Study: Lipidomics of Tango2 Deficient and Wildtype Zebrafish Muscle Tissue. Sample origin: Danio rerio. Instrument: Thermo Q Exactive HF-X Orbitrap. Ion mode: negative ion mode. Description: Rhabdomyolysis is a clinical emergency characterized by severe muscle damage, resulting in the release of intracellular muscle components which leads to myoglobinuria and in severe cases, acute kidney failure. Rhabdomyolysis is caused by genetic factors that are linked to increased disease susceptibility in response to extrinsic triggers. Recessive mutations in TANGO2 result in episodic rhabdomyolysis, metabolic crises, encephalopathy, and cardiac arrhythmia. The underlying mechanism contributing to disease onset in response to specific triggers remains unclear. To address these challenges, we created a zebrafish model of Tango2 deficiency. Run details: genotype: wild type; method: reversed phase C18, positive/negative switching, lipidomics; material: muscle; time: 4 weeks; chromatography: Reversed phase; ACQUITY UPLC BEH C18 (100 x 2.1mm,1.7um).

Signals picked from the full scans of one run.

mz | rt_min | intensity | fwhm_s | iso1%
469.030 | 15.45 | 1.7e5 | 11 | -
759.799 | 15.47 | 8.3e5 | 39 | 43
796.085 | 15.47 | 2.8e5 | 23 | -
250.994 | 15.47 | 2.3e5 | 20 | -
984.014 | 15.47 | 2.1e5 | 13 | -
465.017 | 15.47 | 1.9e5 | 11 | -
368.997 | 15.47 | 1.9e5 | 11 | -
315.007 | 15.47 | 1.7e5 | 24 | -
376.985 | 15.47 | 1.5e5 | 9 | -
863.509 | 15.49 | 7.6e5 | 8 | -
471.024 | 15.49 | 3.4e5 | 28 | -
283.945 | 15.49 | 2.1e5 | 11 | -
1265.986 | 15.49 | 1.9e5 | 9 | -
381.016 | 15.49 | 1.7e5 | 12 | -
371.999 | 15.49 | 1.4e5 | 12 | -
863.602 | 15.52 | 4.4e5 | 13 | -
339.200 | 15.52 | 4.1e5 | 151 | -
1666.965 | 15.52 | 2.9e5 | 35 | -
835.537 | 15.52 | 2.3e5 | 36 | -
762.601 | 15.52 | 2.0e5 | 8 | -
551.846 | 15.52 | 1.9e5 | 16 | -
351.007 | 15.52 | 1.5e5 | 9 | -
425.004 | 15.52 | 1.4e5 | 16 | -
415.017 | 15.54 | 2.2e5 | 139 | -
305.003 | 15.54 | 2.0e5 | 27 | -
323.811 | 15.54 | 1.8e5 | 12 | -
801.845 | 15.56 | 7.8e5 | 7 | -
819.080 | 15.56 | 4.7e5 | 23 | -
736.588 | 15.56 | 2.5e5 | 40 | -
790.544 | 15.56 | 2.2e5 | 17 | -
457.010 | 15.56 | 1.8e5 | 9 | -
278.987 | 15.56 | 1.7e5 | 9 | -
405.016 | 15.58 | 3.1e5 | 37 | -
1431.016 | 15.58 | 2.3e5 | 12 | -
539.032 | 15.58 | 2.2e5 | 19 | -
321.211 | 15.58 | 2.1e5 | 12 | -
203.799 | 15.58 | 1.7e5 | 20 | -
455.013 | 15.58 | 1.7e5 | 17 | -
257.004 | 15.58 | 1.6e5 | 16 | -
395.011 | 15.61 | 2.5e5 | 31 | -
737.583 | 15.61 | 2.2e5 | 11 | -
214.993 | 15.61 | 1.7e5 | 12 | -
265.010 | 15.61 | 1.4e5 | 13 | -
533.799 | 15.63 | 3.6e5 | 213 | -
774.818 | 15.63 | 3.0e5 | 23 | -
804.579 | 15.63 | 2.2e5 | 12 | -
437.003 | 15.63 | 2.0e5 | 9 | -
297.153 | 15.63 | 1.6e5 | 8 | -
218.895 | 15.65 | 1.4e5 | 19 | -
536.794 | 15.67 | 4.4e5 | 106 | -
301.674 | 15.67 | 3.1e5 | 8 | -
248.973 | 15.67 | 2.3e5 | 31 | -
419.013 | 15.67 | 2.0e5 | 21 | -
499.020 | 15.67 | 2.0e5 | 12 | -
473.004 | 15.67 | 1.9e5 | 23 | -
240.990 | 15.67 | 1.5e5 | 33 | -
1084.104 | 15.70 | 5.0e5 | 15 | 57
469.029 | 15.70 | 2.0e5 | 13 | -
673.484 | 15.70 | 2.0e5 | 16 | -
379.000 | 15.70 | 1.8e5 | 15 | -
296.997 | 15.70 | 1.7e5 | 44 | -
432.990 | 15.70 | 1.6e5 | 16 | -
863.619 | 15.72 | 4.7e5 | 9 | -
264.990 | 15.72 | 3.0e5 | 37 | -
324.990 | 15.72 | 2.7e5 | 79 | -
365.003 | 15.72 | 2.2e5 | 84 | -
223.839 | 15.72 | 1.9e5 | 13 | -
863.555 | 15.74 | 7.1e5 | 9 | -
218.906 | 15.74 | 5.6e5 | 16 | -
367.034 | 15.74 | 3.2e5 | 95 | -
390.870 | 15.74 | 2.7e5 | 9 | -
303.006 | 15.74 | 1.6e5 | 8 | -
787.831 | 15.76 | 7.8e5 | 25 | 81
358.994 | 15.76 | 2.4e5 | 17 | -
1040.113 | 15.76 | 2.2e5 | 37 | -
793.066 | 15.76 | 1.9e5 | 27 | -
363.006 | 15.76 | 1.7e5 | 17 | -
392.997 | 15.76 | 1.6e5 | 13 | -
813.072 | 15.78 | 2.9e5 | 121 | -
549.846 | 15.78 | 2.9e5 | 78 | -
401.021 | 15.78 | 1.9e5 | 20 | -
242.987 | 15.78 | 1.6e5 | 43 | -
862.611 | 15.81 | 1.2e6 | 13 | 40
535.794 | 15.81 | 1.1e6 | 270 | -
1054.090 | 15.83 | 1.1e6 | 8 | 89
773.815 | 15.83 | 5.2e5 | 23 | -
861.605 | 15.83 | 2.9e5 | 35 | -
341.109 | 15.83 | 2.3e5 | 73 | -
465.787 | 15.83 | 2.2e5 | 13 | -
354.999 | 15.83 | 2.2e5 | 12 | -
319.000 | 15.83 | 1.5e5 | 11 | -
271.000 | 15.83 | 1.4e5 | 12 | -
360.991 | 15.83 | 1.4e5 | 11 | -
863.504 | 15.85 | 6.6e5 | 9 | -
862.511 | 15.85 | 2.1e5 | 13 | -
233.003 | 15.85 | 2.0e5 | 9 | -
417.016 | 15.85 | 1.9e5 | 13 | -
288.991 | 15.87 | 2.0e5 | 16 | -
412.852 | 15.90 | 2.8e5 | 53 | -
204.989 | 15.92 | 2.5e5 | 8 | -
248.996 | 15.92 | 2.1e5 | 40 | -
323.012 | 15.92 | 2.0e5 | 27 | -
336.991 | 15.92 | 1.7e5 | 12 | -
581.529 | 15.92 | 1.2e5 | 7 | -
540.790 | 15.94 | 2.9e5 | 139 | -
206.942 | 15.94 | 2.6e5 | 21 | -
540.036 | 15.94 | 2.0e5 | 28 | -
368.997 | 15.94 | 1.6e5 | 15 | -
435.007 | 15.96 | 2.0e5 | 35 | -
248.922 | 15.96 | 1.8e5 | 23 | -
843.894 | 15.98 | 7.1e5 | 16 | 52
719.589 | 15.98 | 2.9e5 | 35 | -
1430.011 | 15.98 | 2.6e5 | 23 | -
203.941 | 15.98 | 2.2e5 | 18 | -
395.011 | 15.98 | 2.2e5 | 117 | -
321.210 | 15.98 | 1.9e5 | 12 | -
863.542 | 16.01 | 1.0e6 | 15 | -
862.629 | 16.01 | 8.4e5 | 8 | -
440.997 | 16.01 | 2.9e5 | 42 | -
878.080 | 16.01 | 2.2e5 | 34 | -
373.010 | 16.01 | 2.0e5 | 29 | -
317.002 | 16.01 | 1.5e5 | 13 | -
802.848 | 16.03 | 4.1e5 | 27 | -
346.993 | 16.03 | 1.8e5 | 17 | -
339.007 | 16.03 | 1.7e5 | 15 | -
273.827 | 16.03 | 1.6e5 | 9 | -
862.543 | 16.05 | 3.8e5 | 9 | -
206.972 | 16.05 | 2.4e5 | 36 | -
569.023 | 16.05 | 2.0e5 | 17 | -
254.986 | 16.05 | 1.8e5 | 25 | -
375.006 | 16.05 | 1.8e5 | 15 | -
263.772 | 16.05 | 1.7e5 | 11 | -
1126.151 | 16.07 | 5.0e5 | 9 | 64
861.626 | 16.07 | 2.3e5 | 19 | -
343.000 | 16.07 | 1.7e5 | 20 | -
418.995 | 16.07 | 1.6e5 | 13 | -
352.854 | 16.07 | 1.4e5 | 23 | -
379.000 | 16.10 | 2.7e5 | 27 | -
209.833 | 16.10 | 2.1e5 | 35 | -
248.996 | 16.10 | 1.9e5 | 32 | -
382.137 | 16.10 | 1.8e5 | 15 | -
420.990 | 16.12 | 3.2e5 | 53 | -
204.989 | 16.12 | 2.5e5 | 30 | -
361.009 | 16.12 | 2.2e5 | 56 | -
437.022 | 16.12 | 1.5e5 | 27 | -
425.021 | 16.12 | 1.5e5 | 9 | -
282.981 | 16.12 | 1.4e5 | 19 | -
301.688 | 16.14 | 4.0e5 | 19 | -
609.559 | 16.14 | 2.3e5 | 8 | -
423.007 | 16.14 | 2.2e5 | 19 | -
452.024 | 16.14 | 1.8e5 | 9 | -
469.010 | 16.14 | 1.6e5 | 9 | -
680.028 | 16.16 | 1.9e5 | 9 | -
297.015 | 16.16 | 1.8e5 | 15 | -
322.993 | 16.16 | 1.5e5 | 11 | -
726.648 | 16.16 | 1.5e5 | 13 | -
862.631 | 16.19 | 7.4e5 | 7 | -
746.614 | 16.19 | 5.7e5 | 120 | -
612.039 | 16.19 | 2.0e5 | 28 | -
610.205 | 16.19 | 2.0e5 | 23 | -
296.997 | 16.19 | 1.9e5 | 23 | -
336.991 | 16.19 | 1.9e5 | 13 | -
541.029 | 16.19 | 1.6e5 | 9 | -
425.004 | 16.19 | 1.2e5 | 11 | -
249.978 | 16.21 | 3.0e5 | 40 | -
319.000 | 16.21 | 1.7e5 | 19 | -
673.485 | 16.21 | 1.7e5 | 9 | -
277.008 | 16.21 | 1.6e5 | 11 | -
1096.136 | 16.23 | 9.3e5 | 8 | 87
815.863 | 16.23 | 4.7e5 | 30 | -
283.945 | 16.23 | 2.2e5 | 16 | -
329.003 | 16.23 | 1.9e5 | 9 | -
461.793 | 16.23 | 1.8e5 | 46 | -
793.066 | 16.25 | 2.3e5 | 11 | -
226.971 | 16.25 | 2.2e5 | 45 | -
305.002 | 16.28 | 2.5e5 | 49 | -
449.023 | 16.28 | 1.6e5 | 32 | -
451.001 | 16.28 | 1.4e5 | 11 | -
433.010 | 16.28 | 1.4e5 | 15 | -
264.990 | 16.30 | 2.7e5 | 38 | -
248.973 | 16.30 | 2.2e5 | 35 | -
829.878 | 16.32 | 7.4e5 | 27 | 64
344.996 | 16.32 | 1.7e5 | 20 | -
356.998 | 16.32 | 1.7e5 | 32 | -
207.139 | 16.34 | 5.1e5 | 143 | -
816.866 | 16.34 | 3.2e5 | 23 | -
669.052 | 16.34 | 2.6e5 | 51 | -
228.989 | 16.34 | 2.3e5 | 77 | -
867.083 | 16.34 | 2.1e5 | 23 | -
235.926 | 16.37 | 2.6e5 | 68 | -
300.991 | 16.37 | 2.2e5 | 30 | -
283.000 | 16.37 | 1.9e5 | 43 | -
417.016 | 16.37 | 1.5e5 | 7 | -
737.584 | 16.39 | 2.2e5 | 19 | -
232.931 | 16.39 | 2.0e5 | 12 | -
290.986 | 16.39 | 1.9e5 | 11 | -
244.984 | 16.39 | 1.8e5 | 12 | -
315.007 | 16.39 | 1.6e5 | 43 | -
540.037 | 16.39 | 1.6e5 | 9 | -
763.608 | 16.39 | 1.5e5 | 19 | -
